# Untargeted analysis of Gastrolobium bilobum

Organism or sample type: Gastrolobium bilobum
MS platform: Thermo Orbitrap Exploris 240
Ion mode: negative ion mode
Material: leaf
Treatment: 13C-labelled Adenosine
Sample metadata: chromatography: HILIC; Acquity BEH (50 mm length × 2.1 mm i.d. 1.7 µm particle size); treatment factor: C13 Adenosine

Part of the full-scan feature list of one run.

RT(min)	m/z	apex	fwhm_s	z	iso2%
2.47	126.8810	1.0e5	4	-	-
2.47	237.8712	5.0e4	2	-	-
2.48	207.9186	5.9e5	2	-	-
2.48	336.8587	5.3e5	2	1	-
2.48	170.8708	4.2e5	3	-	-
2.48	136.9098	2.7e5	3	-	-
2.48	182.8967	2.6e5	3	-	-
2.48	199.8868	1.7e5	2	-	-
2.48	163.9288	1.5e5	2	-	-
2.48	189.8582	1.3e5	1	-	-
2.48	224.9087	1.3e5	2	-	-
2.48	138.9069	1.1e5	2	-	-
2.48	153.8999	1.0e5	2	-	-
2.48	182.9803	1.0e5	1	-	-
2.48	160.8421	9.0e4	3	-	-
2.48	178.9043	7.4e4	1	-	-
2.48	174.8650	6.5e4	2	-	-
2.48	353.8489	6.0e4	1	-	-
2.48	328.8274	5.8e4	2	-	-
2.48	440.8836	5.6e4	1	-	-
2.48	226.9660	3.4e5	1	1	21
2.48	326.8300	2.2e5	2	-	-
2.48	450.8388	1.3e5	1	-	-
2.48	303.9120	1.2e5	1	-	-
2.48	206.9727	6.7e4	2	-	-
2.48	134.9145	5.1e4	2	-	-
2.48	321.8990	3.4e5	1	-	-
2.48	354.8913	1.5e5	1	-	-
2.48	285.9085	1.5e5	1	-	-
2.48	372.8961	1.0e5	1	-	-
2.48	190.8883	1.0e5	1	-	-
2.48	239.9030	9.0e4	1	-	-
2.48	128.8781	8.3e4	2	-	-
2.48	187.8888	5.2e4	2	-	-
2.48	275.9060	4.8e4	1	-	-
2.48	294.8801	4.5e5	1	1	44
2.48	235.9261	4.4e5	1	-	-
2.48	289.9491	3.2e5	1	1	27
2.48	418.8894	1.9e5	1	1	45
2.48	130.9836	1.7e5	1	-	-
2.48	386.9395	1.3e5	1	-	-
2.48	175.9687	1.1e5	1	-	-
2.48	340.9465	8.3e4	1	-	-
2.48	188.8877	7.8e4	2	-	-
2.48	162.8935	7.2e4	2	-	-
2.48	387.9405	7.1e4	1	-	-
2.48	388.9371	6.3e4	1	-	-
2.48	276.9138	5.9e4	1	-	-
2.48	408.9337	5.9e4	1	-	-
2.48	229.8742	5.7e4	1	-	-
2.48	335.8910	5.5e4	1	-	-
2.49	225.8972	1.7e5	1	-	-
2.49	302.9135	1.0e5	1	-	-
2.49	275.8797	1.0e5	1	-	-
2.49	100.9051	8.3e4	1	-	-
2.49	246.9598	6.8e4	1	-	-
2.49	288.9365	6.7e4	1	-	-
2.49	192.8904	5.6e4	2	-	-
2.49	256.9552	5.1e4	3	-	-
2.49	486.8763	4.7e4	1	-	-
2.49	66.0098	1.0e5	5	-	-
2.49	334.8635	6.8e4	3	-	-
2.49	142.8967	6.7e4	2	-	-
2.49	184.8897	5.3e4	2	-	-
2.49	160.8927	5.2e4	2	-	-
2.49	187.8610	1.9e5	2	-	-
2.49	182.9992	1.2e5	5	-	-
2.49	162.8391	1.2e5	1	-	-
2.50	242.8501	1.3e5	1	-	-
2.50	187.9417	3.9e5	1	-	-
2.50	346.9784	1.2e5	2	-	-
2.50	176.9169	3.7e5	1	-	-
2.50	346.8142	3.4e5	1	-	-
2.50	216.9095	2.5e5	1	-	-
2.50	237.8881	2.3e5	1	-	-
2.50	314.8644	2.3e5	1	-	-
2.50	98.9643	1.7e5	1	-	-
2.50	229.9370	1.7e5	1	-	-
2.50	97.9595	1.6e5	1	-	-
2.50	198.9190	1.5e5	1	-	-
2.50	198.9274	1.2e5	1	-	-
2.50	210.9404	1.0e5	2	-	-
2.50	196.8563	9.5e4	1	-	-
2.50	294.8522	7.8e4	1	-	-
2.50	164.9351	6.6e4	2	-	-
2.50	232.9315	3.5e5	1	-	-
2.50	254.8944	2.7e5	1	-	-
2.50	314.8767	1.6e5	1	-	-
2.50	262.9025	1.1e5	1	-	-
2.50	227.0592	1.0e5	2	-	-
2.50	288.9872	9.5e4	1	-	-
2.50	202.0729	8.0e4	1	-	-
2.50	233.9299	7.2e4	1	-	-
2.51	191.0198	1.9e5	1	-	-
2.51	270.8288	8.0e4	1	-	-
2.51	126.9050	7.3e4	8	-	-
2.51	248.8470	6.6e4	1	-	-
2.51	362.8274	6.5e4	2	-	-
2.51	488.7326	6.5e4	1	-	-
2.51	317.8282	4.2e5	1	-	-
2.51	318.8270	4.1e5	1	-	-
2.51	314.8290	4.0e5	0	-	-
2.51	319.8280	2.7e5	0	-	-
2.51	316.8269	2.5e5	0	-	-
2.51	322.8302	2.3e5	0	-	-
2.51	196.8848	2.2e5	2	-	-
2.51	218.9652	2.2e5	1	-	-
2.51	220.9625	7.1e4	3	-	-
2.51	155.8742	6.3e4	3	-	-
2.51	160.8420	1.7e5	10	-	-
2.51	310.8653	9.8e4	3	-	-
2.51	264.8724	7.8e4	3	-	-
2.51	136.8631	3.9e5	18	-	-
2.51	182.9985	1.1e5	2	-	-
2.51	100.9045	5.6e4	1	-	-
2.51	164.8362	5.1e4	1	-	-
2.52	187.8610	2.9e5	3	-	-
2.52	189.8581	2.1e5	3	-	-
2.52	214.8800	1.3e5	2	-	-
2.52	234.8323	5.9e4	4	-	-
2.52	210.8842	5.0e4	3	-	-
2.52	191.9322	1.1e5	3	-	-
2.52	338.8595	6.5e4	6	-	-
2.52	344.9791	6.1e4	3	-	-
2.52	138.8601	7.3e4	11	-	-
2.52	224.9088	2.0e5	4	-	-
2.52	102.9488	1.7e5	7	-	-
2.52	342.8152	8.3e4	2	-	-
2.52	306.9068	6.6e4	2	-	-
2.53	182.9775	1.3e5	2	-	-
2.53	161.8846	7.4e4	3	-	-
2.53	228.9792	6.7e4	1	-	-
2.53	304.9088	3.9e5	4	-	-
2.53	184.8897	5.5e4	12	-	-
2.53	372.8967	7.1e4	3	-	-
2.53	349.8670	5.5e4	4	-	-
2.53	199.8869	2.2e5	7	-	-
2.53	163.9288	1.4e5	5	-	-
2.53	192.8905	5.9e4	2	-	-
2.53	102.9021	4.7e4	9	-	-
2.54	294.8801	1.1e5	5	-	-
2.54	272.9589	1.0e5	2	-	-
2.54	328.8272	1.0e5	8	-	-
2.54	100.9050	7.7e4	1	-	-
2.54	296.8772	6.0e4	4	-	-
2.54	205.9233	5.5e4	7	-	-
2.54	434.8671	5.5e4	1	-	-
2.54	207.9186	6.1e5	11	-	-
2.54	182.9991	1.2e5	1	-	-
2.54	305.9102	1.0e5	2	-	-
2.54	321.8991	8.6e4	3	-	-
2.54	175.9595	5.1e4	1	-	-
2.54	155.8971	5.0e4	1	-	-
2.54	112.0153	4.8e4	2	-	-
2.54	93.0079	4.8e5	6	-	-
2.54	353.8489	1.0e5	4	-	-
2.54	340.8358	9.0e4	3	-	-
2.54	354.8912	6.3e4	5	-	-
2.55	226.9661	1.1e5	5	-	-
2.55	337.8611	1.0e5	3	-	-
2.55	193.0717	5.1e4	7	-	-
2.55	68.9960	1.2e5	12	-	-
2.55	100.9049	6.6e4	1	-	-
2.55	195.8946	5.2e4	4	-	-
2.55	404.8461	9.9e4	1	-	-
2.55	196.8941	4.8e4	3	-	-
2.55	386.8412	2.6e5	4	1	-
2.55	188.9330	1.7e5	32	-	-
2.55	376.8126	7.0e4	4	-	-
2.55	210.8841	5.3e4	3	-	-
2.56	472.8338	7.6e4	3	-	-
2.56	100.9049	6.8e4	1	-	-
2.56	228.9792	6.2e4	1	-	-
2.56	482.7893	4.6e4	3	-	-
2.56	93.0078	4.7e5	1	-	-
2.56	102.9488	1.5e5	12	-	-
2.57	136.9098	3.5e5	15	-	-
2.57	326.8301	2.7e5	16	-	-
2.57	174.8649	8.8e4	11	-	-
2.57	170.8708	6.0e5	18	-	-
2.57	182.9992	1.1e5	1	-	-
2.58	229.0090	6.1e4	2	-	-
2.58	146.9234	4.8e4	8	-	-
2.58	366.9845	4.6e4	5	-	-
2.58	168.8755	5.6e4	10	-	-
2.58	335.8910	4.9e4	25	-	-
2.58	138.9069	1.1e5	16	-	-
2.58	318.7983	5.3e4	8	-	-
2.58	159.8938	5.3e4	12	-	-
2.59	224.8035	4.6e4	8	-	-
2.59	307.8559	4.7e4	1	-	-
2.59	144.8944	5.7e4	5	-	-
2.60	172.8679	4.3e5	21	-	-
2.60	142.8966	8.9e4	11	-	-
2.60	182.8967	3.4e5	18	-	-
2.60	100.9050	9.1e4	2	-	-
2.60	126.8810	1.7e5	7	-	-
2.60	228.9792	6.4e4	2	-	-
2.60	232.7639	6.1e4	7	-	-
2.61	178.9043	7.0e4	15	-	-
2.61	288.9365	1.3e5	7	-	-
2.61	234.8323	4.9e4	8	-	-
2.61	215.8687	5.1e4	3	-	-
2.62	182.9988	1.1e5	2	-	-
2.62	518.8316	1.0e5	13	-	-
2.62	187.8888	5.9e4	11	-	-
2.62	195.8945	5.2e4	4	-	-
2.62	175.9595	1.3e5	12	-	-
2.62	128.8781	1.1e5	14	-	-
2.62	227.8944	4.7e4	10	-	-
2.62	93.0079	4.7e5	4	-	-
2.62	100.9050	8.5e4	1	-	-
2.63	275.8798	8.5e4	12	-	-
2.63	188.8877	6.9e4	3	-	-
2.63	227.0571	7.5e4	5	-	-
2.63	580.8024	5.8e4	2	-	-
2.63	82.9719	6.4e4	5	-	-
2.63	440.8887	8.3e4	6	-	-
2.64	372.9015	1.6e5	11	-	-
2.64	225.8973	1.3e5	11	-	-
2.64	100.9050	7.8e4	4	-	-
2.64	502.8584	7.7e4	8	-	-
2.64	93.0079	4.3e5	1	-	-
2.64	108.9356	6.1e4	13	-	-
2.64	434.8712	1.4e5	9	-	-
2.64	182.9803	1.0e5	2	-	-
2.64	318.8909	6.4e4	7	-	-
2.65	450.8442	2.0e5	11	1	-
2.66	304.9147	4.4e5	11	1	-
2.66	93.0078	4.6e5	2	-	-
2.66	227.0535	5.6e4	3	-	-
2.66	89.0244	5.4e5	15	-	-
2.66	98.9068	2.1e5	16	-	-
2.67	178.9490	1.0e5	9	-	-
2.67	207.9311	7.7e4	2	-	-
2.67	321.8890	6.4e4	7	-	-
2.67	191.9463	5.2e4	6	-	-
2.67	285.9085	1.2e5	27	-	-
2.67	226.9274	5.4e4	10	-	-
2.67	156.8948	5.1e4	4	-	-
2.67	183.0034	5.7e4	3	-	-
2.67	564.8289	5.0e4	1	-	-
2.68	310.8577	8.8e4	3	-	-
2.68	176.9603	5.6e4	5	-	-
2.68	320.8864	5.7e5	19	-	-
2.68	388.8740	2.1e5	17	-	-
2.68	182.9991	1.4e5	3	-	-
2.68	229.0090	7.0e4	6	-	-
2.69	146.9614	1.3e5	12	-	-
2.69	162.8934	8.7e4	5	-	-
2.69	242.9435	2.6e5	17	-	-
2.69	376.8121	4.7e4	1	-	-
2.69	93.0079	4.6e5	1	-	-
2.69	100.9050	9.5e4	2	-	-
2.70	126.8810	1.6e5	8	-	-
2.70	182.9984	1.3e5	1	-	-
2.70	204.0854	5.3e4	4	-	-
2.70	182.9991	1.2e5	2	-	-
2.72	196.8943	4.6e4	1	-	-
2.72	227.0598	6.2e4	2	-	-
2.72	228.9792	7.0e4	7	-	-
2.73	534.8041	8.5e4	8	-	-
2.73	80.0016	6.0e4	4	-	-
2.74	456.8614	8.6e4	13	-	-
2.75	229.0089	7.4e4	3	-	-
2.75	129.9758	8.2e4	9	-	-
2.75	229.8742	6.1e4	2	-	-
2.75	178.8651	6.6e4	17	-	-
2.75	128.9596	5.7e4	18	-	-
2.76	182.9803	1.2e5	7	-	-
2.76	310.9311	8.7e4	7	-	-
2.76	182.9988	1.4e5	1	-	-
2.76	100.9051	7.1e4	4	-	-
2.77	132.8678	6.3e5	1	-	-
2.77	89.0244	4.8e5	5	-	-
2.77	227.0570	7.5e4	10	-	-
2.78	91.0242	5.9e4	5	-	-
2.78	75.0087	1.4e5	14	-	-
2.78	227.0611	5.3e4	1	-	-
2.78	232.7638	4.9e4	9	-	-
2.79	100.9048	7.6e4	1	-	-
2.79	164.8361	4.9e4	2	-	-
2.79	68.9960	1.2e5	8	-	-
2.80	193.0718	5.4e4	2	-	-
2.81	229.0090	6.1e4	1	-	-
2.81	239.9031	5.7e4	5	-	-
2.82	146.0347	5.3e4	6	-	-
2.83	80.0016	4.8e4	6	-	-
2.83	100.9051	6.1e4	1	-	-
2.83	344.9791	4.6e4	11	-	-
2.84	182.9996	1.2e5	2	-	-
2.84	394.8908	5.0e4	9	-	-
2.85	89.0244	4.9e5	2	-	-
2.85	100.9047	5.8e4	2	-	-
2.85	114.9899	5.0e4	1	-	-
2.86	180.8620	7.0e4	16	-	-
2.86	227.0545	6.8e4	2	-	-
2.87	68.9959	1.1e5	2	-	-
2.87	100.9050	6.7e4	3	-	-
2.88	232.9320	5.8e4	7	-	-
2.88	126.9050	5.0e4	1	-	-
2.88	187.9418	5.6e4	14	-	-
2.89	144.9433	8.0e4	12	-	-
2.90	182.9990	1.2e5	3	-	-
2.91	298.8349	5.3e4	4	-	-
2.91	227.0542	7.1e4	1	-	-
2.91	136.9836	6.8e4	3	-	-
2.91	182.9738	4.7e4	1	-	-
2.92	208.9770	7.0e4	9	-	-
2.92	168.9894	5.6e4	1	-	-
2.92	68.9960	1.3e5	3	-	-
2.92	128.9749	7.7e4	7	-	-
2.93	93.0079	4.9e5	4	-	-
2.93	100.9049	6.6e4	1	-	-
2.93	308.8638	1.1e5	7	-	-
2.93	184.9504	1.0e5	5	-	-
2.93	182.9991	1.5e5	2	-	-
2.93	466.8164	1.4e5	25	-	-
2.93	353.8489	9.5e4	13	-	-
2.93	232.9522	9.2e4	7	-	-
2.93	191.0198	8.7e4	44	-	-
2.93	229.0090	8.1e4	7	-	-
2.93	166.9937	1.2e5	21	-	-
2.93	334.8635	1.0e5	7	-	-
2.93	150.9829	4.9e4	6	-	-
2.93	212.8818	4.7e4	3	-	-
2.94	89.0244	5.8e5	5	-	-
2.94	207.9311	8.6e4	8	-	-
2.94	183.0039	5.5e4	2	-	-
2.94	82.9719	4.8e4	4	-	-
2.94	306.9376	2.3e5	12	-	-
2.94	316.8013	7.7e4	3	-	-
2.94	257.9552	1.0e5	9	-	-
2.94	289.9367	9.6e4	12	-	-
2.94	307.8561	7.4e4	8	-	-
2.94	179.9812	7.4e4	5	-	-
2.94	258.9592	6.6e4	11	-	-
2.94	195.8946	4.7e4	10	-	-
2.94	102.9488	1.6e5	18	-	-
2.94	68.9959	1.2e5	2	-	-
2.94	227.0577	9.0e4	7	-	-
2.95	152.9786	3.2e5	9	-	-
2.95	231.9553	8.1e4	6	-	-
2.95	66.0098	9.2e4	3	-	-
2.95	235.9261	2.8e5	32	-	-
2.95	184.9929	1.2e5	12	-	-
2.95	335.8912	4.7e4	2	-	-
2.95	207.9762	2.2e5	6	-	-
2.95	232.7638	6.6e4	7	-	-
2.96	113.9889	1.4e5	7	-	-
2.96	100.9048	4.8e4	2	-	-
2.96	204.9565	2.5e5	9	-	-
2.96	337.8609	9.0e4	4	-	-
2.96	394.8907	5.5e4	1	-	-
2.97	280.9384	1.6e5	7	-	-
2.97	181.9768	1.5e5	8	-	-
2.97	338.8595	6.1e4	1	-	-
2.97	227.0526	4.8e4	2	-	-
2.97	346.9784	1.6e5	13	-	-
2.97	224.9087	1.5e5	12	-	-
2.97	258.9513	1.4e5	8	-	-
2.98	193.0718	4.8e4	2	-	-
2.98	191.9322	8.7e4	10	-	-
2.98	324.8347	5.7e4	2	-	-
2.98	297.9849	4.7e4	5	-	-
2.98	93.0079	4.8e5	1	-	-
2.98	153.9000	1.3e5	4	-	-
2.98	366.9846	8.8e4	7	-	-
2.98	100.9049	6.2e4	2	-	-
2.98	234.7616	4.8e4	7	-	-
2.98	210.9836	1.0e5	17	-	-
2.99	482.7890	8.5e4	6	-	-
2.99	226.8012	5.4e4	4	-	-
2.99	212.8818	5.3e4	4	-	-
2.99	210.9497	1.0e5	8	-	-
2.99	227.0601	7.9e4	5	-	-
2.99	178.9575	5.7e4	3	-	-
2.99	68.9960	1.4e5	6	-	-
2.99	210.8841	6.8e4	13	-	-
2.99	206.9662	5.4e4	3	-	-
3.00	82.9719	4.8e4	3	-	-
3.00	75.0087	1.8e5	10	-	-
3.00	227.0557	8.3e4	1	-	-
3.00	248.8871	7.1e4	23	-	-
3.00	318.7982	5.6e4	4	-	-
3.00	206.9790	5.1e4	2	-	-
3.00	118.9925	1.5e5	11	-	-
3.01	275.9060	5.7e4	5	-	-
3.01	89.0244	6.1e5	1	1	-
3.01	229.0088	8.6e4	3	-	-
3.01	173.9262	6.3e4	2	-	-
3.02	296.9815	5.6e5	21	-	-
3.02	229.8742	5.7e4	4	-	-
3.03	386.8412	2.4e5	26	-	-
3.03	476.7762	6.4e4	11	-	-
3.03	404.8462	1.4e5	11	-	-
3.04	214.8799	1.2e5	10	-	-
3.04	89.0244	6.1e5	2	-	-
3.04	244.9855	9.4e4	3	-	-
3.04	227.0562	8.2e4	2	-	-
